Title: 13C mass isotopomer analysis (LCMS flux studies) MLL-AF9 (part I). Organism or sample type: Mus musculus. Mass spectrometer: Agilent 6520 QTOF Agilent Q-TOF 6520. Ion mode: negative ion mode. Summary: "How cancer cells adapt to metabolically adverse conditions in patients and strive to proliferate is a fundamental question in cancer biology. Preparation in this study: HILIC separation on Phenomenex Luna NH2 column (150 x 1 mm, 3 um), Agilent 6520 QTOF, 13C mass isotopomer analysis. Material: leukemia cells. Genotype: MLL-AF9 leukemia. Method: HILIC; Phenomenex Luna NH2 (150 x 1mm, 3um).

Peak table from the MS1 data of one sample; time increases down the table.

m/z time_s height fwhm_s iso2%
332.903 983 1.8e3 9 -
178.883 983 1.8e3 12 -
274.875 983 1.6e3 9 -
408.879 983 1.4e3 13 -
494.782 983 1.3e3 11 -
132.897 983 1.3e3 18 -
135.893 984 2.9e3 14 -
196.900 984 1.9e3 10 -
450.832 984 1.6e3 9 -
418.853 984 1.2e3 11 -
194.905 985 5.8e3 13 -
176.894 985 1.5e3 17 -
137.891 985 1.4e3 9 -
237.904 986 1.3e3 9 -
291.032 987 1.6e3 15 -
992.088 990 5.4e3 9 -
154.937 990 4.6e3 20 -
825.904 990 3.5e3 7 -
991.090 990 3.3e3 7 -
999.075 990 1.8e3 8 -
832.067 990 1.7e3 9 -
826.072 991 4.3e3 9 -
832.560 991 1.4e3 7 -
996.286 991 1.4e3 6 -
999.283 992 1.4e3 11 -
330.911 995 4.5e3 9 -
291.079 995 1.7e3 19 -
170.898 996 1.6e3 40 -
275.088 997 5.6e3 8 -
243.061 997 2.3e3 9 -
346.121 997 1.4e3 8 -
271.158 997 1.3e3 13 -
133.017 998 1.5e3 13 -
379.049 999 2.1e3 9 -
331.919 999 1.5e3 5 -
185.054 999 1.4e3 10 -
374.143 999 1.3e3 18 -
132.029 1000 3.0e3 13 -
113.035 1000 2.7e3 8 -
360.140 1000 2.6e3 12 -
318.096 1000 2.2e3 7 -
192.957 1000 1.3e3 23 -
128.034 1001 1.7e3 23 -
115.003 1001 1.5e3 9 -
383.005 1002 2.4e3 12 -
195.811 1002 1.5e3 7 -
631.253 1002 1.5e3 7 -
405.151 1002 1.3e3 16 -
420.007 1003 2.1e3 11 -
285.081 1003 1.7e3 5 -
460.025 1003 1.3e3 10 -
497.982 1003 1.2e3 8 -
440.025 1004 3.8e3 9 29
435.980 1004 2.2e3 7 55
304.080 1004 2.1e3 11 -
210.931 1004 2.0e3 30 -
422.011 1004 1.6e3 10 -
482.008 1004 1.3e3 9 -
260.918 1006 2.9e3 12 -
272.074 1006 2.2e3 5 -
286.910 1007 2.1e3 30 -
246.059 1007 1.9e3 9 -
168.037 1008 1.5e3 15 -
198.953 1008 1.4e3 40 -
262.054 1009 3.0e3 8 -
249.034 1010 3.2e3 13 -
262.057 1010 2.5e3 10 -
443.130 1011 3.5e3 14 -
513.288 1011 1.4e3 16 -
331.101 1012 1.6e3 12 -
345.088 1013 2.4e3 8 -
781.329 1013 1.7e3 10 -
521.112 1013 1.4e3 16 -
235.181 1013 1.3e3 31 -
329.092 1013 1.3e3 15 -
327.032 1014 1.5e3 12 -
319.084 1015 1.3e3 5 -
384.995 1016 3.1e3 10 -
445.015 1017 2.0e3 9 28
407.003 1017 1.5e3 11 -
351.052 1018 5.1e3 9 -
425.016 1018 3.1e3 10 23
372.970 1018 2.9e3 13 -
420.969 1018 1.8e3 9 -
207.068 1018 1.7e3 141 -
369.021 1018 1.6e3 8 -
404.998 1019 1.8e3 11 -
135.031 1019 1.6e3 10 -
136.889 1020 1.5e3 8 -
87.008 1021 4.3e3 9 -
85.029 1021 4.1e3 10 -
425.089 1021 3.1e3 12 18
255.231 1021 2.5e3 176 -
154.996 1021 2.0e3 11 -
234.919 1021 1.6e3 6 -
86.032 1021 1.3e3 8 -
410.084 1022 2.1e3 12 -
413.082 1022 1.9e3 11 -
299.003 1022 1.8e3 10 -
404.131 1022 1.5e3 13 -
82.066 1023 2.7e3 10 -
136.931 1023 1.5e3 8 -
170.044 1025 1.7e3 12 -
126.055 1026 4.2e3 11 -
157.122 1026 2.2e3 310 -
234.918 1027 2.2e3 22 -
521.114 1028 1.3e3 7 -
344.033 1028 1.3e3 10 -
201.025 1028 1.2e3 15 -
422.088 1029 5.5e3 10 -
131.034 1029 3.8e3 9 -
189.038 1029 2.3e3 10 -
237.006 1029 1.5e3 7 -
519.109 1030 2.7e3 50 -
261.053 1030 1.4e3 18 -
372.134 1030 1.3e3 18 -
621.033 1031 3.0e3 13 -
389.122 1032 1.3e3 13 -
347.074 1034 1.6e3 8 -
521.109 1034 1.5e3 18 -
486.246 1035 1.6e3 23 -
488.268 1036 1.4e3 45 -
210.930 1037 1.9e3 41 -
444.233 1037 1.9e3 10 -
327.028 1037 1.7e3 14 -
271.999 1037 1.3e3 10 -
581.033 1038 4.8e3 9 -
346.065 1038 1.4e3 13 -
520.113 1038 1.3e3 52 -
970.473 1038 1.3e3 9 35
331.105 1039 2.7e3 15 -
274.049 1039 2.2e3 5 -
583.039 1039 1.9e3 9 -
276.931 1040 4.0e3 25 -
331.103 1040 2.2e3 26 -
317.094 1040 1.4e3 16 -
780.024 1040 1.4e3 11 -
620.018 1041 2.9e3 11 -
652.304 1041 2.0e3 11 -
210.933 1041 1.4e3 7 -
636.251 1041 1.3e3 8 -
117.018 1042 2.2e3 7 -
344.031 1043 1.4e3 22 -
331.918 1044 2.5e3 54 -
329.092 1044 2.1e3 38 -
283.262 1044 1.5e3 36 -
652.811 1044 1.3e3 10 -
451.304 1044 1.2e3 11 -
214.914 1044 1.2e3 22 -
249.033 1045 3.7e3 22 -
531.284 1045 1.5e3 71 -
197.806 1046 1.8e3 26 -
272.087 1046 1.2e3 21 -
260.917 1047 3.9e3 57 -
358.150 1047 1.5e3 14 -
488.275 1048 1.5e3 18 -
152.984 1049 4.2e3 8 -
197.807 1052 1.9e3 63 -
184.984 1052 1.6e3 8 -
479.299 1052 1.4e3 11 -
261.056 1052 1.4e3 27 -
345.089 1053 3.4e3 198 -
329.921 1053 2.1e3 73 -
344.035 1053 1.3e3 11 -
486.249 1054 1.9e3 192 -
415.177 1055 1.3e3 46 -
162.837 1056 2.4e3 96 -
437.288 1058 1.3e3 17 -
143.106 1058 1.3e3 53 -
274.052 1059 2.6e3 45 -
327.032 1059 1.9e3 29 -
283.264 1059 1.5e3 22 -
527.277 1059 1.4e3 39 -
173.957 1059 1.3e3 64 -
521.116 1060 1.5e3 36 -
330.079 1060 1.5e3 37 -
174.950 1061 3.3e3 27 -
401.017 1061 2.5e3 9 -
386.017 1061 2.2e3 8 -
162.839 1062 1.8e3 24 -
618.234 1062 1.4e3 251 -
358.156 1062 1.4e3 8 -
304.062 1062 1.3e3 45 -
248.045 1062 1.3e3 24 -
405.022 1062 1.2e3 7 -
386.013 1063 2.0e3 7 -
475.940 1063 1.7e3 8 53
471.257 1063 1.4e3 71 -
168.990 1064 5.7e3 9 -
170.996 1065 4.0e3 9 -
470.255 1066 4.2e3 243 -
442.133 1066 3.2e3 59 -
255.234 1066 2.3e3 9 -
344.032 1066 1.7e3 34 -
488.269 1066 1.6e3 60 -
325.032 1067 3.6e3 52 -
210.933 1067 1.7e3 16 -
329.092 1067 1.6e3 30 -
235.180 1067 1.3e3 33 -
440.129 1068 2.8e3 9 -
